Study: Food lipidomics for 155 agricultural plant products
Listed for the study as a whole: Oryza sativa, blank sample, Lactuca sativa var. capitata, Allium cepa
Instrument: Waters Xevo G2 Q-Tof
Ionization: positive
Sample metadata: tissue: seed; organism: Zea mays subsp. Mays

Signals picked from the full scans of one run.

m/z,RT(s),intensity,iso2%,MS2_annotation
899.7094,476,1.4e4,-,
948.8562,476,8.2e3,-,
915.6820,476,8.2e3,29,
908.7729,476,5.0e3,-,
918.8108,479,4.7e4,21,
882.7538,481,3.2e4,-,TG 53:6; C56H96O6 [M+NH4]+
856.7376,481,2.5e4,22,TG 51:5; C54H94O6 [M+NH4]+
924.7753,481,3.1e3,-,
960.8345,481,2.4e3,-,
865.6690,483,4.5e3,-,
818.7239,483,4.2e3,20,
923.7793,483,2.5e3,-,
844.7374,484,9.9e4,20,TG 50:4; C53H94O6 [M+NH4]+
885.7633,484,7.6e3,-,
849.6924,484,5.6e3,-,
766.6494,485,6.3e3,-,
875.7099,486,1.1e4,-,
892.6814,486,3.1e3,-,
986.8352,488,2.4e3,-,
870.7529,489,5.4e5,21,TG 52:5; C55H96O6 [M+NH4]+
911.7807,489,2.3e4,20,C57H103N2O6+
946.8398,489,2.8e3,-,
924.7980,492,3.4e3,-,
896.7680,494,5.1e6,21,TG 54:6; C57H98O6 [M+NH4]+
937.7943,494,1.0e5,23,C59H105N2O6+
897.0977,494,4.1e4,-,
897.1626,494,3.9e4,-,
896.5445,494,1.5e4,-,
897.0082,494,8.2e3,-,
987.6386,494,6.8e3,-,
985.6395,494,6.0e3,-,
1012.8505,494,5.9e3,31,
910.7862,494,5.5e3,-,
901.7439,496,5.0e3,-,
833.7431,496,4.0e3,-,
967.8017,496,2.4e3,-,
858.7521,497,4.2e4,19,TG 51:4; C54H96O6 [M+NH4]+
902.7270,497,6.5e3,-,
917.6980,497,6.1e3,-,
944.8223,497,5.8e3,-,
820.7367,499,5.0e4,17,TG 48:2; C51H94O6 [M+NH4]+
925.7953,499,6.4e3,-,
884.7680,501,1.4e5,21,
846.7522,503,3.0e5,19,TG 50:3; C53H96O6 [M+NH4]+
970.8401,503,3.8e3,-,
872.7683,508,5.2e6,23,
913.7949,508,9.2e4,19,C57H105N2O6+
873.0930,508,2.9e4,-,
988.8529,508,4.3e3,-,
928.8232,508,2.4e3,-,
898.6630,512,8.6e4,-,
898.5546,512,1.4e4,-,
881.7485,512,6.5e3,-,
898.7848,514,5.9e6,27,TG 54:5; C57H100O6 [M+NH4]+
900.1523,514,1.5e5,-,
901.1417,514,1.2e5,-,
899.6654,514,1.0e5,-,
939.8100,514,9.6e4,21,C59H107N2O6+
899.9259,514,7.2e4,-,
902.1273,514,6.3e4,-,
901.3828,514,5.7e4,-,
899.3534,514,2.8e4,-,
989.6541,514,6.6e3,21,
898.3238,514,5.6e3,-,
898.3822,514,4.3e3,-,
904.8018,514,2.4e3,-,
899.1144,516,3.1e4,-,
1014.8682,516,6.4e3,-,
988.6556,516,4.0e3,-,
834.7527,516,3.0e3,-,
860.7688,518,4.9e4,-,TG 51:3; C54H98O6 [M+NH4]+
796.7273,518,2.3e3,-,
822.7516,520,6.6e4,-,TG 48:1; C51H96O6 [M+NH4]+
924.7991,520,3.7e4,28,
927.8093,520,1.1e4,-,
391.2847,520,4.6e3,-,
863.7802,520,4.6e3,-,
886.7827,522,2.0e5,22,TG 53:4; C56H100O6 [M+NH4]+
848.7675,524,3.3e6,18,TG 50:2; C53H98O6 [M+NH4]+
889.7930,524,7.5e4,17,C55H105N2O6+
964.8494,524,5.9e3,-,
914.8032,524,5.7e3,-,
912.7985,526,2.8e4,-,
848.9098,526,1.8e4,-,
575.5026,526,4.6e3,-,
874.7844,528,5.2e6,22,
915.8111,528,7.7e4,20,
875.1100,528,3.0e4,-,
875.0257,528,8.5e3,-,
965.6575,528,4.5e3,-,
990.8670,528,4.4e3,-,
901.1309,532,2.9e4,-,
601.5170,532,3.5e3,-,
900.8016,535,5.2e6,23,
903.1611,535,8.7e4,-,
941.8290,535,8.2e4,23,
902.6794,535,6.4e4,-,
903.4014,535,3.4e4,-,
901.8992,535,2.2e4,-,
903.6620,535,2.0e4,-,
904.3874,535,2.0e4,-,
901.3698,535,1.4e4,-,
901.0516,535,8.7e3,-,
904.6388,535,8.0e3,-,
1016.8877,535,5.7e3,-,
990.6764,535,3.0e3,-,
836.7716,535,2.2e3,-,
991.6673,537,6.0e3,-,
678.6142,539,8.1e3,-,
906.7585,539,2.5e3,-,
956.8431,539,2.5e3,-,
926.8175,541,5.0e5,23,TG 56:5; C59H104O6 [M+NH4]+
862.7857,541,7.7e4,19,TG 51:2; C54H100O6 [M+NH4]+
967.8446,541,1.5e4,28,
824.7687,543,2.9e5,19,
888.8014,543,2.2e5,22,TG 53:3; C56H102O6 [M+NH4]+
865.7955,543,1.4e4,-,
391.2828,543,3.9e3,-,
381.3495,543,2.9e3,-,
891.8131,545,5.0e4,21,
850.7850,548,2.1e6,17,
914.8171,548,3.7e4,-,
966.8703,548,3.5e3,-,
876.8017,550,4.2e6,19,TG 52:2; C55H102O6 [M+NH4]+
917.8293,550,6.9e4,24,C57H109N2O6+
877.1275,550,2.8e4,-,
876.4730,550,5.6e3,-,
992.8896,550,4.5e3,-,
877.5836,552,4.4e3,-,
603.5340,554,6.2e3,-,
902.8175,556,4.8e6,22,TG 54:3; C57H104O6 [M+NH4]+
904.1900,556,9.8e4,-,
943.8432,556,8.1e4,22,C59H111N2O6+
905.1786,556,7.5e4,-,
903.9609,556,5.2e4,-,
903.1476,556,3.1e4,-,
904.4305,556,1.9e4,-,
906.6616,556,6.5e3,-,
993.6876,556,5.3e3,-,
991.6912,556,4.1e3,-,
692.6337,558,1.9e4,14,
1018.9007,558,5.0e3,30,
907.7583,560,2.9e3,-,
864.7989,562,3.4e4,-,TG 51:1; C54H102O6 [M+NH4]+
898.7891,562,3.3e3,-,
928.7170,564,5.7e3,-,
690.5038,564,2.4e3,-,
928.8307,566,9.7e5,21,TG 56:4; C59H106O6 [M+NH4]+
890.8145,566,1.2e5,22,TG 53:2; C56H104O6 [M+NH4]+
680.6323,566,6.6e4,13,
969.8578,566,3.1e4,26,C61H113N2O6+
929.7158,566,8.5e3,-,
1044.9136,566,2.4e3,-,
929.6480,566,2.3e3,-,
954.8467,568,3.1e4,27,TG 58:5; C61H108O6 [M+NH4]+
383.3670,568,1.3e4,-,
933.7906,568,1.1e4,25,
949.7602,568,4.5e3,-,
714.5034,568,2.3e3,-,
916.8315,570,5.5e4,22,TG 55:3; C58H106O6 [M+NH4]+
706.6467,570,5.1e3,-,
852.7985,575,1.2e5,17,
893.8259,575,7.3e3,-,
878.8134,577,9.9e5,19,TG 52:1; C55H104O6 [M+NH4]+
919.8405,577,3.1e4,21,C57H111N2O6+
883.7702,577,8.3e3,-,
694.6471,579,1.2e5,14,
397.3825,579,2.3e4,-,
904.8296,581,1.8e6,19,TG 54:2; C57H106O6 [M+NH4]+
945.8561,581,4.7e4,20,C59H113N2O6+
905.2290,581,4.4e3,-,
1020.9107,581,3.2e3,-,
925.7614,581,3.1e3,-,
905.7292,583,1.8e4,-,
942.8449,583,1.2e4,-,
909.7889,585,6.7e3,-,
930.6664,587,2.9e3,-,
930.8464,589,7.4e5,21,
971.8727,589,2.3e4,22,C61H115N2O6+
944.8611,589,3.8e3,-,
935.8040,591,1.1e4,23,
951.7798,591,4.3e3,-,
952.7695,591,2.4e3,-,
892.8315,593,1.1e4,-,
696.6644,596,6.3e3,-,
956.8627,598,2.6e5,26,TG 58:4; C61H110O6 [M+NH4]+
918.8464,598,1.7e4,21,TG 55:2; C58H108O6 [M+NH4]+
982.8783,598,1.5e4,-,C63H116NO6+
961.8198,598,1.2e4,-,
997.8879,598,1.1e4,26,C63H117N2O6+
962.8182,598,6.3e3,-,
977.7955,598,4.3e3,-,
682.6452,599,3.8e3,-,
970.8797,599,3.3e3,-,
880.8310,605,4.4e4,20,TG 52:0; C55H106O6 [M+NH4]+
944.8640,605,1.4e4,-,TG 57:3; C60H110O6 [M+NH4]+
921.8638,605,3.0e3,-,
947.8735,607,1.3e4,24,C59H115N2O6+
911.8014,607,1.0e4,19,
982.8759,607,6.5e3,-,
927.7816,607,3.1e3,-,
906.8472,609,3.2e5,22,TG 54:1; C57H108O6 [M+NH4]+
696.6644,611,9.3e3,13,
397.3824,611,5.0e3,-,
932.8635,612,5.4e5,22,TG 56:2; C59H110O6 [M+NH4]+
973.8885,612,1.8e4,25,C61H117N2O6+
970.8781,612,1.7e4,25,TG 59:4; C62H112O6 [M+NH4]+
937.8205,615,1.2e4,22,
953.7915,615,4.7e3,-,
958.8786,620,1.8e5,25,TG 58:3; C61H112O6 [M+NH4]+
963.8314,620,7.5e3,27,
962.8787,620,2.6e3,-,
999.9057,621,9.1e3,23,
1000.9028,621,5.7e3,-,
979.8054,621,3.7e3,31,
963.8673,621,2.4e3,-,
979.8149,622,3.6e3,32,
920.8630,624,6.2e3,26,
1010.9193,627,2.7e3,-,
1058.9914,628,5.1e3,-,
984.8931,629,1.7e5,29,TG 60:4; C63H114O6 [M+NH4]+
989.8509,629,9.0e3,28,
1025.9182,629,8.0e3,30,
1005.8247,629,4.1e3,-,
946.8796,632,1.3e4,26,C60H116NO6+
147.9322,633,2.3e3,-,
972.8931,635,1.3e4,-,TG 59:3; C62H114O6 [M+NH4]+
908.8617,636,1.3e4,25,TG 54:0; C57H110O6 [M+NH4]+
976.8940,637,3.1e3,16,
939.8341,638,6.8e3,15,
975.9084,638,4.9e3,34,
934.8779,639,8.7e4,24,C59H116NO6+
960.8919,642,1.4e5,24,TG 58:2; C61H114O6 [M+NH4]+
1001.9169,642,8.3e3,29,
998.9085,644,8.6e3,-,
965.8477,644,7.8e3,26,
981.8204,644,4.2e3,-,
1002.9204,646,5.2e3,-,
982.8317,646,2.3e3,-,
967.8605,646,2.3e3,-,
986.9067,651,1.2e5,27,TG 60:3; C63H116O6 [M+NH4]+
991.8624,651,7.4e3,27,
1027.9345,651,6.2e3,40,
1007.8346,651,2.7e3,-,
948.8928,655,5.6e3,28,
1038.9444,657,2.8e3,29,
974.9100,659,9.1e3,26,
1012.9260,659,2.6e4,28,TG 62:4; C65H118O6 [M+NH4]+
898.7896,659,3.3e3,-,
1017.8760,659,2.4e3,-,
228.1966,666,2.3e3,-,
1000.9277,666,7.5e3,27,
936.8942,666,5.9e3,29,
392.2858,667,3.2e3,-,
1127.0621,669,3.8e3,40,
1003.9385,670,3.4e3,-,
962.9107,671,3.9e4,26,TG 58:1; C61H116O6 [M+NH4]+
967.8658,671,3.1e3,-,
988.9268,675,7.3e4,27,TG 60:2; C63H118O6 [M+NH4]+
993.8821,676,5.2e3,24,
1009.8486,676,2.5e3,-,
1029.9529,676,4.9e3,27,
1014.9418,685,1.9e4,28,TG 62:3; C65H120O6 [M+NH4]+
977.9276,688,3.3e3,-,
976.9258,688,3.0e3,-,
898.7837,689,2.4e3,-,
392.2913,689,3.0e3,-,
392.2877,690,2.8e3,-,
1066.9753,691,2.8e3,41,
170.1291,692,3.3e3,-,
1002.9415,693,4.3e3,-,
149.9312,695,2.2e3,-,
1040.9568,696,2.9e3,-,
392.2871,698,3.2e3,-,
121.1226,698,3.3e3,-,
279.1603,700,2.3e3,-,
419.3149,702,5.3e3,-,
251.1835,702,2.2e3,-,
990.9415,708,9.2e3,25,
874.7837,710,2.5e3,-,
898.7798,710,3.5e3,-,
900.7996,710,3.5e3,-,
876.7968,710,2.6e3,-,
902.8121,710,4.7e3,-,
1016.9562,713,1.2e4,30,TG 62:2; C65H122O6 [M+NH4]+
279.1588,718,2.2e3,-,
1042.9755,725,2.4e3,-,
147.9314,727,2.6e3,-,
279.1583,727,2.8e3,-,
427.3779,728,2.3e3,-,
419.3142,733,5.6e3,-,
170.1303,735,2.8e3,-,
392.2864,737,3.0e3,-,
228.1961,739,2.7e3,-,
391.2830,743,1.0e4,-,
170.1285,756,3.3e3,-,
228.1956,758,2.7e3,-,
147.9318,767,2.2e3,-,
227.1283,772,2.8e3,-,
147.9295,772,2.6e3,-,
149.9311,772,2.4e3,-,
144.9825,796,2.2e4,52,
183.1022,796,2.2e3,-,
103.9556,797,3.3e3,-,
211.1333,829,2.5e3,-,
227.1285,833,3.0e3,-,
